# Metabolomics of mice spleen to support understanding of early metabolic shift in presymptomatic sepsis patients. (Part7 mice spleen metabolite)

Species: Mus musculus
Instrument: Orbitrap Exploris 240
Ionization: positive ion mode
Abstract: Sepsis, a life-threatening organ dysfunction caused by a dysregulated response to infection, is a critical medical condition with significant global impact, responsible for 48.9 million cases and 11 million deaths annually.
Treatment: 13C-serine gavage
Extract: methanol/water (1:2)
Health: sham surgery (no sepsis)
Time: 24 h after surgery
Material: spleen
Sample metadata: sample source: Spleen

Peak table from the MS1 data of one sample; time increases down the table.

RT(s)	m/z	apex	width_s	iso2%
294	376.679	2.2e5	3	-
294	359.240	4.3e5	3	-
294	384.711	4.0e5	3	-
295	535.306	1.7e6	3	-
295	320.182	1.5e6	3	-
295	415.197	1.4e6	3	-
295	277.134	8.0e5	3	-
295	401.731	4.9e5	3	-
295	401.982	4.4e5	3	-
295	433.186	2.8e5	3	-
295	414.693	2.8e5	2	-
295	317.218	2.4e5	3	-
295	244.129	2.0e5	5	-
295	639.357	1.5e5	3	-
295	628.809	1.5e5	3	-
296	251.064	4.6e5	3	-
296	113.035	3.4e5	3	-
296	153.066	2.6e5	2	-
296	476.278	2.1e5	5	-
296	733.275	1.7e5	3	-
296	117.055	1.4e5	15	-
296	253.118	8.5e5	3	-
296	318.631	6.6e5	3	-
296	283.158	5.8e5	3	-
296	411.272	5.7e5	3	-
296	359.265	5.4e5	3	-
296	356.745	4.7e5	3	-
296	206.139	4.6e5	3	-
296	197.626	2.6e5	2	-
296	319.632	2.6e5	3	-
296	406.698	2.2e5	3	-
296	129.102	2.0e5	3	-
296	303.166	1.8e5	3	-
297	260.635	9.3e5	3	-
297	471.220	6.5e5	3	-
297	432.220	3.8e5	3	-
297	520.263	3.2e5	3	-
297	238.144	2.7e5	12	-
298	176.092	4.7e5	3	-
298	422.240	4.5e5	3	-
